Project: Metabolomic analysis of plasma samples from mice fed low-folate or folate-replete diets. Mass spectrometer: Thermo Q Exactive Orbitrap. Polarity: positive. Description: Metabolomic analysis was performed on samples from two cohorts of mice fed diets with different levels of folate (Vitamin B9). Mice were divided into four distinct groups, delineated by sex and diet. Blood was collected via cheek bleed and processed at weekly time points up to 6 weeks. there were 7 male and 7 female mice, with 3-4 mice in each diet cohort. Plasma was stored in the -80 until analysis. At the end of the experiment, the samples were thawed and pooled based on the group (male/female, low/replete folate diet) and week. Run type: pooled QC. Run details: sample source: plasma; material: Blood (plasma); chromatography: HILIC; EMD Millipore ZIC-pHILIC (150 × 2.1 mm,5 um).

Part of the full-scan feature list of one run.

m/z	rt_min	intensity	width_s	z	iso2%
823.168	8.50	2.2e5	16	-	-
188.103	8.50	1.7e5	9	-	-
853.369	8.50	1.5e5	12	-	-
163.133	8.50	1.4e5	41	-	-
204.056	8.52	4.8e5	18	-	-
148.097	8.52	3.8e5	13	-	-
219.027	8.52	3.6e5	15	-	-
651.145	8.52	2.2e5	7	-	-
203.103	8.52	1.6e5	17	-	-
972.368	8.52	1.3e5	9	-	-
142.086	8.52	1.3e5	16	-	-
113.071	8.52	1.2e5	18	-	-
176.128	8.52	1.2e5	6	-	-
708.179	8.54	4.4e5	6	-	-
782.781	8.54	4.0e5	4	-	-
853.558	8.54	2.7e5	27	-	-
675.946	8.54	2.4e5	9	-	-
742.139	8.54	2.2e5	14	-	-
825.988	8.54	1.9e5	12	-	-
135.107	8.54	1.3e5	13	-	-
181.033	8.56	2.9e5	14	-	-
132.066	8.56	2.7e5	13	-	-
781.460	8.56	1.9e5	13	-	-
781.304	8.58	3.7e5	6	-	-
318.939	8.58	3.4e5	9	-	-
710.740	8.58	3.3e5	7	-	-
706.894	8.58	3.2e5	11	-	-
970.920	8.58	2.9e5	14	-	-
159.051	8.58	2.6e5	5	-	-
706.750	8.58	2.4e5	9	-	-
670.182	8.58	1.7e5	8	-	-
781.762	8.60	3.9e5	9	-	-
391.960	8.60	2.4e5	13	-	-
340.047	8.60	2.0e5	7	-	-
247.140	8.60	1.7e5	8	-	-
295.129	8.60	1.4e5	6	-	-
212.115	8.60	1.3e5	13	-	-
80.049	8.60	1.2e5	13	-	-
743.591	8.62	3.9e5	9	-	-
338.050	8.62	2.9e5	8	-	-
803.467	8.62	2.1e5	11	-	-
312.987	8.62	1.8e5	6	-	-
499.057	8.62	1.6e5	6	-	-
248.113	8.62	1.5e5	8	-	-
322.106	8.62	1.4e5	6	-	-
179.041	8.62	1.3e5	6	-	-
212.178	8.64	3.8e5	18	-	-
713.065	8.64	3.2e5	8	-	-
80.948	8.64	3.0e5	16	-	-
715.062	8.64	2.3e5	8	-	-
715.808	8.64	2.3e5	12	-	-
742.389	8.64	1.8e5	25	-	-
446.053	8.64	1.8e5	7	-	-
750.153	8.64	1.5e5	9	-	-
212.075	8.64	1.5e5	7	-	-
379.051	8.66	2.6e5	7	-	-
781.410	8.66	2.1e5	13	2	-
444.056	8.66	2.0e5	8	-	-
711.069	8.66	1.9e5	8	-	-
868.732	8.66	1.8e5	9	-	-
308.091	8.66	1.6e5	9	-	-
303.072	8.68	4.3e5	6	-	-
490.120	8.68	4.2e5	6	-	-
750.248	8.68	2.4e5	11	-	-
187.108	8.68	2.0e5	15	-	-
127.039	8.68	1.6e5	8	-	-
323.000	8.70	5.9e5	9	-	-
744.535	8.70	5.4e5	9	-	-
744.679	8.70	4.3e5	8	-	-
145.050	8.70	4.2e5	7	-	-
85.028	8.70	3.9e5	11	-	-
868.679	8.70	2.9e5	7	-	-
744.823	8.70	2.8e5	11	-	-
826.488	8.70	2.6e5	9	-	-
162.076	8.70	2.6e5	27	-	-
710.966	8.70	2.4e5	12	-	-
144.066	8.70	2.0e5	14	-	-
128.071	8.70	1.6e5	8	-	-
156.138	8.70	1.1e5	11	-	-
282.118	8.71	5.2e5	9	-	-
219.027	8.71	3.9e5	13	-	-
252.108	8.71	3.8e5	9	-	-
292.035	8.71	3.3e5	14	-	-
826.211	8.71	2.4e5	13	-	-
308.028	8.71	2.3e5	9	-	-
669.179	8.71	2.1e5	12	-	-
494.079	8.71	2.1e5	8	-	-
174.076	8.71	1.8e5	6	-	-
230.114	8.71	1.5e5	7	-	-
189.149	8.71	1.1e5	16	-	-
822.697	8.73	2.7e5	8	-	-
518.115	8.73	2.7e5	6	-	-
385.150	8.73	2.6e5	13	-	-
989.145	8.73	1.7e5	14	-	-
400.977	8.73	1.7e5	11	-	-
708.136	8.75	5.2e5	7	-	-
674.717	8.75	3.0e5	6	-	-
252.049	8.75	2.2e5	8	-	-
203.063	8.75	1.8e5	6	-	-
218.150	8.77	3.2e5	7	-	-
706.989	8.77	3.1e5	18	-	-
384.007	8.77	3.0e5	38	-	-
708.372	8.77	2.6e5	8	-	-
219.134	8.77	2.4e5	6	-	-
714.471	8.77	2.3e5	6	-	-
708.180	8.77	2.3e5	6	-	-
304.100	8.77	1.5e5	6	-	-
212.176	8.79	3.9e5	55	-	-
970.141	8.79	3.0e5	11	-	-
251.054	8.79	2.2e5	8	-	-
297.004	8.79	2.2e5	12	-	-
596.091	8.79	2.1e5	6	-	-
573.053	8.79	2.0e5	7	-	-
213.094	8.81	5.9e5	79	-	-
873.529	8.81	5.8e5	8	-	-
488.178	8.81	3.7e5	9	-	-
212.016	8.81	2.4e5	7	-	-
405.199	8.81	2.2e5	7	-	-
873.828	8.83	4.7e5	24	-	-
164.029	8.83	2.2e5	7	-	-
968.361	8.85	5.4e5	27	3	-
84.044	8.85	4.4e5	8	-	-
750.581	8.85	3.5e5	8	-	-
117.076	8.87	4.6e5	15	-	-
988.809	8.87	4.3e5	9	-	-
826.163	8.87	3.5e5	9	-	-
258.222	8.89	3.6e5	10	-	-
259.107	8.91	5.9e5	14	-	-
970.698	8.91	4.5e5	9	-	-
132.061	8.91	4.3e5	8	-	-
158.081	8.93	3.9e5	22	-	-
131.107	8.93	3.9e5	66	-	-
445.163	8.93	3.5e5	22	-	-
86.096	8.93	3.1e5	10	-	-
853.557	8.95	5.2e5	9	-	-
968.250	8.95	4.4e5	14	3	-
111.055	8.95	3.8e5	19	-	-
221.018	8.95	3.5e5	13	-	-
82.052	8.95	3.2e5	15	-	-
367.164	8.95	2.6e5	10	-	-
98.984	8.95	2.3e5	10	-	-
361.087	8.97	6.1e5	14	-	-
187.070	8.97	5.4e5	14	-	-
258.218	8.97	4.2e5	9	-	-
318.129	8.97	3.8e5	15	-	-
115.050	8.97	2.9e5	9	-	-
165.081	8.97	2.5e5	17	-	-
389.179	8.97	2.3e5	7	-	-
72.055	8.99	4.3e5	8	-	-
988.586	8.99	3.4e5	8	-	-
135.096	9.01	4.2e5	10	-	-
87.079	9.01	4.2e5	9	-	-
374.092	9.01	2.2e5	7	-	-
400.243	9.01	2.0e5	7	-	-
156.083	9.03	4.3e5	8	-	-
114.055	9.03	3.5e5	9	-	-
212.104	9.04	6.2e5	19	-	-
750.091	9.04	5.0e5	8	-	-
988.810	9.04	4.5e5	7	-	-
873.528	9.04	4.5e5	13	-	-
157.083	9.04	3.4e5	33	-	-
329.005	9.04	2.7e5	129	-	-
968.475	9.06	4.8e5	7	-	-
458.167	9.06	4.4e5	12	-	-
970.363	9.06	3.6e5	13	3	-
217.129	9.08	5.4e5	13	-	-
156.084	9.08	3.7e5	15	-	-
495.075	9.10	6.0e5	13	-	-
602.189	9.10	5.7e5	14	-	-
781.861	9.10	4.7e5	5	-	-
743.687	9.10	4.1e5	7	-	-
252.078	9.10	4.0e5	10	-	-
970.253	9.10	3.8e5	13	-	-
406.079	9.10	3.6e5	14	-	-
212.109	9.10	3.4e5	9	-	-
186.106	9.10	3.1e5	10	-	-
252.048	9.10	2.5e5	13	-	-
676.173	9.10	2.1e5	7	-	-
203.062	9.10	2.1e5	7	-	-
219.027	9.12	5.5e5	15	-	-
323.000	9.12	5.5e5	14	-	-
744.632	9.12	5.4e5	8	-	-
200.044	9.12	3.8e5	12	-	-
749.993	9.12	3.7e5	8	-	-
714.423	9.12	3.5e5	10	-	-
247.129	9.12	3.4e5	9	-	-
494.079	9.12	3.2e5	10	-	-
487.089	9.12	2.5e5	7	-	-
468.082	9.12	2.3e5	8	-	-
518.114	9.12	1.9e5	7	-	-
297.004	9.14	3.9e5	13	-	-
403.014	9.14	3.4e5	9	-	-
172.116	9.14	3.3e5	23	-	-
261.121	9.14	2.5e5	7	-	-
573.053	9.14	2.3e5	13	-	-
781.813	9.16	4.9e5	9	-	-
290.076	9.16	4.2e5	10	-	-
760.581	9.16	3.2e5	23	-	-
744.490	9.16	3.0e5	29	-	-
221.063	9.16	2.9e5	6	-	-
